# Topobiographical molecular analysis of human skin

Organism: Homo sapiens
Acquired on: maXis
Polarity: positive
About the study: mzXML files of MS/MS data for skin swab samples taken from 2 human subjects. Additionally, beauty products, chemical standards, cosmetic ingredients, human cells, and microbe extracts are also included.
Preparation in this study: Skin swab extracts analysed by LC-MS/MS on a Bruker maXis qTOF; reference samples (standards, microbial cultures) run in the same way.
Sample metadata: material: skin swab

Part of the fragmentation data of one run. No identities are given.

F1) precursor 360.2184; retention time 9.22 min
VERY STRONG: [163.0754]
STRONG: [105.0329]
MEDIUM: [164.0782]
WEAK: [221.1187 / 277.9204]

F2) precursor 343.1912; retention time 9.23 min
VERY STRONG: [105.0326 / 163.0735]
MEDIUM: [106.0390 / 164.0772 / 192.9266 / 261.1069 / 262.1263 / 293.2096 / 309.2033 / 310.2336 / 341.2677]

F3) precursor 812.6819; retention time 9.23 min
VERY STRONG: [809.6175 / 810.1173 / 810.6183]
STRONG: [811.1189]
MEDIUM: [115.1120 / 117.0891 / 173.1531 / 231.1952 / 233.1724 / 801.6033]
WEAK: [174.1535 / 175.1331 / 232.2014 / 284.2642 / 291.2134 / 365.1364 / 366.1344 / 407.2998 / 429.2867 / 463.3590 / 504.3660 / 801.0984]

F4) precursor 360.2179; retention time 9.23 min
VERY STRONG: [163.0753]
STRONG: [105.0325]
MEDIUM: [106.0369 / 164.0796]
WEAK: [104.9801 / 221.1249]

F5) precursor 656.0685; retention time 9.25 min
VERY STRONG: [173.1532 / 269.7162]
STRONG: [115.1126 / 117.0893 / 175.1336 / 214.1532 / 231.1945 / 233.1747 / 250.1978 / 270.2212 / 298.7379 / 309.2818 / 327.7596 / 330.2398 / 337.1030 / 338.1080 / 339.1084 / 347.2885 / 356.7775 / 412.3637 / 539.4280]
MEDIUM: [307.7380]

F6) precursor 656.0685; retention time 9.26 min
VERY STRONG: [173.1523 / 231.1947 / 269.7180 / 298.7404]
STRONG: [115.1111 / 117.0905 / 174.1559 / 175.1322 / 233.1758 / 243.1754 / 270.2208 / 272.1948 / 289.2375 / 301.2148 / 327.7596 / 328.2621 / 337.1035 / 338.1045 / 356.7810 / 653.5165]
MEDIUM: [214.1526 / 250.2010]

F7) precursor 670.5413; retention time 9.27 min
VERY STRONG: [666.9882 / 667.4913]
STRONG: [667.9910 / 668.4935]
MEDIUM: [115.1110 / 173.1527 / 658.4725 / 658.9746 / 668.9934]
WEAK: [117.0912 / 214.1560 / 231.1932 / 243.1764 / 371.2401 / 659.4722]

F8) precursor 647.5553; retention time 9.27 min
VERY STRONG: [337.1041]
MEDIUM: [117.0907 / 173.1524 / 175.1320 / 231.1944 / 233.1753 / 281.2524 / 307.1479 / 338.1073 / 349.2579 / 644.4537 / 645.4619]
WEAK: [115.1098 / 174.1577 / 203.1648 / 239.1638 / 250.2073 / 253.2095 / 280.1855 / 289.2333 / 644.5871 / 645.5749]

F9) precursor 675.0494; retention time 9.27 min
VERY STRONG: [337.1035 / 365.1349]
MEDIUM: [117.0903 / 173.1533 / 283.2646 / 284.2621 / 366.1365 / 671.4736 / 671.9648 / 672.4895]
WEAK: [191.1823 / 211.1638 / 233.1710 / 241.2121 / 253.2140 / 269.2414 / 281.2500 / 332.1832 / 365.0776 / 435.8210 / 667.6027 / 670.9655]

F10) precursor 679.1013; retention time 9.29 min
VERY STRONG: [365.1360]
STRONG: [337.1046 / 338.1074 / 366.1396]
MEDIUM: [675.4811 / 675.9730 / 677.4552]
WEAK: [115.1116 / 173.1546 / 283.2623 / 367.1410 / 676.4760 / 676.6004 / 677.5990]

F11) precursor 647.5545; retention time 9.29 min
VERY STRONG: [337.1053]
STRONG: [173.1531]
MEDIUM: [115.0756 / 115.1113 / 117.0906 / 174.1560 / 175.1321 / 231.1947 / 232.1876 / 233.1749 / 289.2423 / 338.1091 / 407.2952 / 644.5830]
WEAK: [189.1482 / 365.1362 / 483.3481 / 600.4344 / 640.4736 / 644.8115 / 645.5871 / 645.9539]

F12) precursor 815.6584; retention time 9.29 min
VERY STRONG: [812.0942 / 812.5963 / 813.0963]
STRONG: [813.5991]
MEDIUM: [115.1112 / 173.1544 / 231.1958 / 371.2415 / 811.6237 / 814.1006]
WEAK: [214.1537 / 255.1540 / 289.2362 / 301.2175 / 330.2411 / 445.3149 / 669.4630 / 669.9671 / 776.5359 / 804.0895 / 812.8755 / 813.4756]

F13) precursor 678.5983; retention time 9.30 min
VERY STRONG: [365.1359]
STRONG: [337.1039 / 366.1385 / 675.4745]
MEDIUM: [173.1546 / 283.2620 / 338.1071 / 674.9758 / 675.9767 / 676.4777]
WEAK: [117.0924 / 655.9963 / 676.6071]

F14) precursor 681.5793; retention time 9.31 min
VERY STRONG: [365.1356]
STRONG: [337.1056 / 366.1373 / 678.5271 / 679.0261 / 679.5291]
MEDIUM: [115.1099 / 173.1531 / 338.1073 / 677.9523 / 678.4512 / 678.9542 / 680.0261]
WEAK: [117.0898 / 231.1958 / 367.1447 / 655.9911 / 656.4906 / 679.4648]

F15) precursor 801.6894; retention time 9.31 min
VERY STRONG: [173.1531 / 231.1954]
STRONG: [115.0737 / 115.1125 / 117.0891 / 174.1574 / 175.1332 / 233.1758 / 269.7173 / 289.2328 / 327.7583 / 328.2662 / 330.2397 / 347.2762 / 356.7781 / 452.8356 / 669.4623 / 669.9775 / 670.4720 / 670.9670 / 799.1029]
MEDIUM: [232.1909]

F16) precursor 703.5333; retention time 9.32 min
VERY STRONG: [365.1357]
STRONG: [366.1372 / 669.4658 / 669.9631]
MEDIUM: [309.2815 / 310.2834 / 670.4672 / 670.9830 / 700.5318 / 701.0438 / 702.0242]
WEAK: [107.9649 / 284.2839 / 337.1065 / 386.2798 / 647.4456 / 655.9827 / 674.4218 / 683.9608 / 684.9490 / 701.4881 / 701.5418]

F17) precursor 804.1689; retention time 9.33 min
VERY STRONG: [173.1519 / 801.1068 / 801.5972]
STRONG: [115.1114 / 117.0896 / 175.1650 / 231.1967 / 233.1751 / 283.2598 / 289.2295 / 802.1054 / 802.6080]
MEDIUM: [115.0745 / 175.1322 / 232.2039 / 270.2253 / 291.2154 / 298.7367 / 327.7598 / 385.8068 / 669.4567 / 669.9645]

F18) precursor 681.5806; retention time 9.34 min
VERY STRONG: [337.1045 / 365.1367 / 679.0287]
STRONG: [338.1059 / 366.1384 / 678.5280 / 679.5295]
MEDIUM: [115.1113 / 173.1529 / 367.1397 / 655.9965 / 677.4503 / 677.9539 / 678.4553 / 678.9599 / 680.0309]
WEAK: [289.2394 / 339.1057 / 656.4968 / 656.9836 / 670.0070 / 670.5147]

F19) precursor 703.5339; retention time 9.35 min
VERY STRONG: [365.1357]
STRONG: [669.4643 / 669.9675 / 670.4658]
MEDIUM: [309.2770 / 366.1383 / 670.9700 / 700.5357]
WEAK: [163.0745 / 289.2298 / 310.2791 / 342.2711 / 570.3243 / 656.4874 / 668.1430 / 670.8695 / 683.9465 / 695.8311 / 699.4947 / 700.4587 / 701.2065 / 701.5337]

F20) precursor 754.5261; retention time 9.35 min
VERY STRONG: [669.4641 / 669.9641 / 670.4663]
STRONG: [670.9609 / 671.4608]
MEDIUM: [111.1174 / 128.1084 / 173.1501 / 199.1480 / 205.0864 / 227.1274 / 284.2791 / 365.1275 / 572.4201 / 668.9296 / 692.2693 / 699.4229 / 711.9649 / 729.9243 / 751.4958 / 751.6078 / 752.5464]

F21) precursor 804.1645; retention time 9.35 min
VERY STRONG: [173.1533 / 231.1932 / 801.1062 / 801.5999 / 802.1030]
STRONG: [115.1121 / 117.0912 / 174.1517 / 175.1333 / 233.1745 / 243.1758 / 269.7220 / 283.2629 / 289.2349 / 298.7366 / 301.2266 / 313.1962 / 356.7853 / 618.4864 / 669.4662 / 670.4678 / 802.6052]

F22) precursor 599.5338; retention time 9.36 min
VERY STRONG: [411.3616]
STRONG: [412.3660]
MEDIUM: [115.1009 / 121.1070 / 173.1344 / 261.1075 / 277.1832 / 283.2697 / 295.1921 / 296.1977 / 365.1332 / 366.1345 / 413.3675]
WEAK: [99.0805 / 217.0813 / 241.1853 / 304.2535 / 310.2966 / 312.8233 / 317.1688 / 328.7465 / 337.1188]

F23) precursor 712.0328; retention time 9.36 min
VERY STRONG: [366.1404 / 669.4628 / 669.9625]
STRONG: [365.1365 / 670.4664 / 708.5824]
MEDIUM: [121.1049 / 236.1756 / 256.2497 / 327.7703 / 363.1223 / 365.7487 / 367.1443 / 385.7996 / 453.3478 / 567.7158 / 669.5742 / 671.4731 / 672.7916 / 677.4409 / 687.5328 / 687.9329]

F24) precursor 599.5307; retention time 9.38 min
VERY STRONG: [411.3619]
STRONG: [365.1355 / 412.3630]
MEDIUM: [95.0840 / 109.1019 / 134.1041 / 157.1016 / 163.1497 / 167.1053 / 185.1389 / 196.1179 / 197.1271 / 210.1105 / 216.1447 / 217.0723 / 255.2351 / 257.2560 / 295.1880 / 317.1808 / 322.2287 / 361.3396 / 472.8518]

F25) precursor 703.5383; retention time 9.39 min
VERY STRONG: [365.1350]
STRONG: [669.4619]
MEDIUM: [309.2787 / 366.1382 / 669.9672 / 670.4559]
WEAK: [163.0744 / 173.1551 / 269.7221 / 311.2881 / 431.2755 / 522.5231 / 540.5342 / 659.1483 / 670.0726 / 670.9703 / 700.4725 / 700.5234 / 701.5154 / 701.5609]

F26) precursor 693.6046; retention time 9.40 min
VERY STRONG: [115.1094 / 159.1377 / 173.1551 / 231.1991 / 233.1733 / 353.0796 / 656.4988 / 685.0134 / 685.5168 / 691.4749 / 691.5344]
STRONG: [117.0930 / 185.1129 / 269.7160 / 271.2066 / 309.2730 / 355.0726 / 656.9962 / 660.4866 / 669.5049 / 689.8210 / 690.5133]

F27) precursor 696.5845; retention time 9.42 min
VERY STRONG: [693.5305 / 694.0314 / 694.5350]
STRONG: [685.0134 / 695.0302]
MEDIUM: [115.0731 / 115.1105 / 117.0914 / 173.1524 / 174.1571 / 231.1933 / 233.1719 / 269.7176 / 353.0732 / 365.1366 / 381.1092 / 407.3097 / 488.3244 / 545.4042 / 561.4512 / 685.5153 / 686.0233]

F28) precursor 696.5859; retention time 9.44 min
VERY STRONG: [693.5306 / 694.0342]
STRONG: [173.1533 / 694.5348 / 695.0388]
MEDIUM: [115.1117 / 117.0919 / 174.1548 / 175.1305 / 231.1910 / 233.1714 / 685.0184 / 685.5204]
WEAK: [243.1750 / 269.7149 / 298.7364 / 349.2719 / 353.0804 / 357.2772 / 365.1408 / 694.1710 / 694.8187]

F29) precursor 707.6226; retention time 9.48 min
VERY STRONG: [365.1360]
STRONG: [366.1383]
MEDIUM: [283.2620 / 705.0075]
WEAK: [227.2033 / 255.2366 / 284.2752 / 367.1406 / 704.0027 / 704.4960 / 705.4947]

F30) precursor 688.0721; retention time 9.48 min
VERY STRONG: [685.0199 / 685.5181]
STRONG: [115.1112 / 117.0919 / 173.1540 / 231.1965 / 233.1743 / 298.7396 / 686.0236 / 686.5191]
MEDIUM: [115.0788 / 174.1573 / 214.1560 / 269.7187 / 270.2217 / 299.2420 / 327.7621 / 328.2563 / 347.2755 / 359.2623 / 405.3243 / 480.3948]
